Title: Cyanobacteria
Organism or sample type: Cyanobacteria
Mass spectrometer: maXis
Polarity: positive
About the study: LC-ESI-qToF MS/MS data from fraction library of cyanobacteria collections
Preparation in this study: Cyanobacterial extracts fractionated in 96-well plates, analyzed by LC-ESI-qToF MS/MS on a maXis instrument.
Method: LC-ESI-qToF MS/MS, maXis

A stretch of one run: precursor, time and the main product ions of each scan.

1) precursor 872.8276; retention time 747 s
strong (>30%): 226.950 362.929 430.914
medium (5-30%): 158.962 294.939 375.220 381.947 471.095 498.901 566.887 593.083 593.282 602.499 646.738 666.814 702.864 709.814 869.730

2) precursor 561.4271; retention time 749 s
strong (>30%): 561.426
medium (5-30%): 558.555 559.372 559.521 559.555
weak (<5%): 135.054 158.956 158.973 206.116 237.232 289.906 374.314 478.527 490.319 490.456 503.429 558.482 558.645

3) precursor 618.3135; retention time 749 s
strong (>30%): 315.054 317.054 333.067 335.064 521.222 523.221 577.283 578.284 579.282
medium (5-30%): 226.948 299.018 316.055 318.065 334.068 336.065 522.223 562.243 580.279

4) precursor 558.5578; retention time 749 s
strong (>30%): 429.368 558.554
medium (5-30%): 135.058 155.087 165.090 169.105 183.119 191.109 201.126 226.947 343.924 352.892 430.372 509.911 554.883 555.394 555.840 556.536

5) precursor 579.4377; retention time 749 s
strong (>30%): 577.394 579.436
medium (5-30%): 216.923 226.948 284.291 315.055 320.862 324.378 329.254 336.228 356.149 378.900 492.546 536.039 576.381 576.488 577.606 577.862

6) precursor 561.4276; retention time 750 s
strong (>30%): 561.426
medium (5-30%): 226.952 503.379 558.556 559.518 559.559
weak (<5%): 158.962 218.915 271.960 285.325 291.232 316.289 330.835 469.656 504.379 505.391 559.240 559.375

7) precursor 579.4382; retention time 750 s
strong (>30%): 579.437
medium (5-30%): 158.968 226.951 242.925 254.292 298.329 325.206 378.892 379.916 440.158 465.229 492.551 516.389 566.903 576.320 576.394 576.872 577.408

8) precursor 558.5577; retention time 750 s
strong (>30%): 558.556
medium (5-30%): 135.051 136.057 137.057 155.090 158.966 165.091 209.136 226.942 325.143 352.895 405.893 429.365 430.374 469.368 503.380 555.845 556.462

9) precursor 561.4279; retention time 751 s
strong (>30%): 561.427
medium (5-30%): 489.373 503.386 504.388 558.558 559.379 559.516 559.558
weak (<5%): 135.053 158.966 226.951 270.993 287.903 291.171 303.193 354.904 430.913 490.366

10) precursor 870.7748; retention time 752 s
strong (>30%): 226.950
medium (5-30%): 158.960 294.938 305.899 344.246 347.192 362.929 430.917 448.370 465.371 466.533 566.892 634.870 663.805 702.859 770.849 804.846 867.562
